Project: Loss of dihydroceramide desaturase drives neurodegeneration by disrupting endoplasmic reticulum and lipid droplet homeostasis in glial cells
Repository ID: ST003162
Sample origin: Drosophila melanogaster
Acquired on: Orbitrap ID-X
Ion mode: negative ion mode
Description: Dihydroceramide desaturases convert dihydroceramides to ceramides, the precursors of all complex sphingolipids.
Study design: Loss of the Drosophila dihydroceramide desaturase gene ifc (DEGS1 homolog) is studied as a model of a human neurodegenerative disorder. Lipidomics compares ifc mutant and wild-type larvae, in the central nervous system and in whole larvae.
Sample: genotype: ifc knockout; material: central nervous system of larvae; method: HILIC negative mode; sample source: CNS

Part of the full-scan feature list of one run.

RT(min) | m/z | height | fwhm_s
7.88 | 217.021 | 2.3e3 | 31
7.88 | 110.036 | 2.3e3 | 44
7.88 | 180.952 | 2.1e3 | 21
7.88 | 154.942 | 2.1e3 | 29
7.88 | 73.029 | 1.8e3 | 27
7.88 | 84.020 | 1.8e3 | 40
7.88 | 99.045 | 1.8e3 | 21
7.88 | 103.999 | 1.8e3 | 17
7.91 | 99.926 | 1.3e4 | 44
7.91 | 101.061 | 1.8e3 | 15
7.91 | 122.907 | 1.7e3 | 37
7.95 | 186.965 | 3.0e3 | 15
7.98 | 98.964 | 3.3e3 | 13
7.98 | 95.952 | 1.9e3 | 13
8.01 | 194.925 | 1.6e4 | 10
8.01 | 282.953 | 1.5e4 | 10
8.01 | 174.937 | 1.4e4 | 8
8.01 | 118.942 | 1.3e4 | 13
8.01 | 216.909 | 9.5e3 | 10
8.01 | 98.955 | 8.8e3 | 8
8.01 | 99.019 | 8.7e3 | 8
8.01 | 97.959 | 5.2e3 | 8
8.01 | 144.975 | 4.6e3 | 10
8.01 | 110.025 | 2.7e3 | 12
8.01 | 216.919 | 2.6e3 | 19
8.01 | 86.025 | 2.5e3 | 10
8.01 | 132.056 | 2.4e3 | 12
8.01 | 254.009 | 2.2e3 | 8
8.01 | 252.915 | 2.2e3 | 8
8.01 | 122.025 | 2.0e3 | 23
8.04 | 527.959 | 5.6e3 | 10
8.04 | 351.038 | 5.4e3 | 8
8.04 | 270.926 | 3.6e3 | 12
8.04 | 129.019 | 3.4e3 | 29
8.04 | 85.029 | 3.1e3 | 10
8.04 | 170.997 | 2.8e3 | 19
8.04 | 274.981 | 2.4e3 | 8
8.04 | 169.098 | 1.8e3 | 19
8.07 | 505.990 | 1.2e4 | 10
8.07 | 184.983 | 8.7e3 | 13
8.07 | 132.020 | 6.2e3 | 58
8.07 | 275.053 | 5.6e3 | 10
8.07 | 130.051 | 5.3e3 | 48
8.07 | 226.942 | 3.8e3 | 15
8.07 | 112.004 | 3.1e3 | 13
8.07 | 162.982 | 3.0e3 | 25
8.07 | 100.040 | 2.8e3 | 12
8.07 | 144.020 | 2.8e3 | 23
8.07 | 123.056 | 2.5e3 | 13
8.07 | 426.022 | 2.5e3 | 19
8.07 | 103.015 | 1.9e3 | 15
8.07 | 373.020 | 1.8e3 | 8
8.07 | 196.867 | 1.7e3 | 40
8.11 | 74.025 | 2.4e4 | 10
8.11 | 111.020 | 6.0e3 | 125
8.11 | 125.900 | 4.9e3 | 33
8.11 | 94.979 | 3.3e3 | 8
8.11 | 148.051 | 2.9e3 | 15
8.11 | 130.931 | 2.7e3 | 17
8.11 | 115.040 | 2.4e3 | 25
8.14 | 74.024 | 7.1e3 | 56
8.14 | 91.029 | 5.1e3 | 8
8.14 | 147.030 | 4.8e3 | 21
8.14 | 160.025 | 4.4e3 | 17
8.14 | 118.041 | 3.1e3 | 12
8.14 | 105.046 | 3.1e3 | 21
8.14 | 108.020 | 2.8e3 | 17
8.14 | 115.051 | 2.5e3 | 17
8.14 | 238.109 | 1.8e3 | 52
8.17 | 126.903 | 1.1e4 | 31
8.17 | 283.259 | 6.4e3 | 29
8.17 | 93.000 | 6.4e3 | 27
8.17 | 206.968 | 3.8e3 | 21
8.17 | 113.034 | 3.4e3 | 54
8.17 | 86.025 | 2.3e3 | 10
8.17 | 171.139 | 2.2e3 | 71
8.17 | 143.071 | 2.1e3 | 39
8.17 | 146.025 | 2.0e3 | 42
8.17 | 94.993 | 1.8e3 | 12
8.20 | 255.229 | 1.2e4 | 25
8.20 | 159.031 | 6.7e3 | 12
8.20 | 76.970 | 5.3e3 | 38
8.20 | 107.025 | 5.3e3 | 44
8.20 | 157.123 | 5.1e3 | 12
8.20 | 141.030 | 3.9e3 | 12
8.20 | 154.026 | 3.2e3 | 17
8.20 | 170.036 | 2.5e3 | 21
8.20 | 132.057 | 2.5e3 | 10
8.20 | 115.076 | 2.3e3 | 88
8.20 | 169.098 | 2.2e3 | 10
8.20 | 145.052 | 2.0e3 | 17
8.24 | 172.958 | 6.0e3 | 12
8.24 | 154.947 | 5.1e3 | 8
8.24 | 120.057 | 3.3e3 | 29
8.24 | 171.103 | 3.3e3 | 31
8.24 | 136.040 | 3.2e3 | 39
8.24 | 142.041 | 3.1e3 | 10
8.24 | 87.045 | 3.1e3 | 37
8.24 | 98.967 | 2.7e3 | 23
8.24 | 194.946 | 2.6e3 | 33
8.24 | 94.030 | 2.5e3 | 35
8.24 | 158.047 | 2.4e3 | 29
8.24 | 162.067 | 2.2e3 | 31
8.24 | 122.967 | 2.0e3 | 23
8.24 | 118.951 | 1.9e3 | 19
8.27 | 135.045 | 7.9e3 | 94
8.27 | 237.125 | 4.8e3 | 121
8.27 | 235.954 | 4.4e3 | 46
8.27 | 143.035 | 3.7e3 | 42
8.27 | 129.056 | 3.5e3 | 29
8.27 | 158.036 | 3.3e3 | 15
8.27 | 117.929 | 3.1e3 | 17
8.27 | 112.040 | 2.8e3 | 15
8.27 | 115.040 | 2.8e3 | 10
8.27 | 154.942 | 2.2e3 | 17
8.27 | 118.918 | 2.0e3 | 23
8.27 | 94.993 | 2.0e3 | 12
8.27 | 158.082 | 1.8e3 | 12
8.30 | 78.959 | 2.2e4 | 37
8.30 | 157.052 | 1.3e4 | 17
8.30 | 156.946 | 1.2e4 | 8
8.30 | 92.025 | 9.7e3 | 346
8.30 | 112.052 | 7.6e3 | 227
8.30 | 293.176 | 7.3e3 | 131
8.30 | 116.927 | 7.3e3 | 8
8.30 | 132.020 | 6.3e3 | 77
8.30 | 166.973 | 5.3e3 | 10
8.30 | 171.067 | 4.8e3 | 60
8.30 | 90.009 | 4.2e3 | 206
8.30 | 112.004 | 3.2e3 | 13
8.30 | 86.025 | 2.8e3 | 25
8.30 | 297.244 | 2.5e3 | 67
8.30 | 146.024 | 2.3e3 | 8
8.30 | 165.030 | 2.3e3 | 110
8.30 | 216.928 | 2.2e3 | 35
8.30 | 127.015 | 2.1e3 | 35
8.30 | 132.030 | 2.1e3 | 60
8.30 | 611.145 | 1.9e3 | 8
8.30 | 244.953 | 1.8e3 | 8
8.30 | 160.051 | 1.8e3 | 37
8.33 | 99.019 | 9.7e3 | 29
8.33 | 118.051 | 6.7e3 | 335
8.33 | 98.024 | 4.9e3 | 17
8.33 | 173.495 | 4.5e3 | 60
8.33 | 155.046 | 3.9e3 | 17
8.33 | 107.934 | 3.9e3 | 50
8.33 | 111.056 | 3.7e3 | 21
8.33 | 181.052 | 3.7e3 | 27
8.33 | 154.026 | 3.4e3 | 12
8.33 | 144.020 | 3.4e3 | 37
8.33 | 148.051 | 3.3e3 | 8
8.33 | 144.057 | 3.3e3 | 33
8.33 | 81.046 | 3.2e3 | 31
8.33 | 129.030 | 2.4e3 | 29
8.33 | 269.213 | 2.3e3 | 54
8.33 | 143.915 | 2.3e3 | 15
8.33 | 187.098 | 2.2e3 | 21
8.33 | 239.140 | 2.0e3 | 50
8.36 | 134.047 | 1.2e4 | 112
8.36 | 125.036 | 4.6e3 | 85
8.36 | 162.982 | 2.8e3 | 12
8.36 | 153.030 | 2.6e3 | 15
8.36 | 277.129 | 2.6e3 | 54
8.36 | 157.087 | 2.6e3 | 52
8.36 | 156.057 | 2.1e3 | 50
8.36 | 134.036 | 2.0e3 | 19
8.36 | 103.999 | 1.9e3 | 31
8.36 | 101.061 | 1.9e3 | 25
8.36 | 87.003 | 1.8e3 | 13
8.40 | 136.040 | 2.9e3 | 8
8.40 | 122.036 | 2.7e3 | 42
8.40 | 122.025 | 2.3e3 | 15
8.40 | 164.046 | 2.2e3 | 65
8.40 | 107.050 | 2.1e3 | 38
8.40 | 113.024 | 1.8e3 | 37
8.43 | 90.010 | 1.8e4 | 106
8.43 | 159.031 | 7.9e3 | 17
8.43 | 138.031 | 7.0e3 | 71
8.43 | 103.040 | 6.1e3 | 172
8.43 | 136.051 | 5.1e3 | 37
8.43 | 133.041 | 4.9e3 | 10
8.43 | 157.123 | 4.7e3 | 12
8.43 | 106.041 | 4.6e3 | 42
8.43 | 125.900 | 4.2e3 | 13
8.43 | 148.051 | 3.7e3 | 17
8.43 | 108.020 | 3.4e3 | 31
8.43 | 132.057 | 3.1e3 | 25
8.43 | 100.040 | 3.0e3 | 19
8.43 | 129.056 | 2.8e3 | 15
8.43 | 118.951 | 2.6e3 | 8
8.43 | 156.041 | 2.4e3 | 23
8.43 | 103.015 | 2.3e3 | 31
8.43 | 146.036 | 2.2e3 | 27
8.43 | 199.170 | 2.2e3 | 54
8.43 | 202.062 | 2.1e3 | 31
8.43 | 173.047 | 2.1e3 | 63
8.43 | 127.897 | 2.0e3 | 17
8.43 | 104.035 | 2.0e3 | 25
8.43 | 122.907 | 1.9e3 | 46
8.43 | 198.954 | 1.9e3 | 50
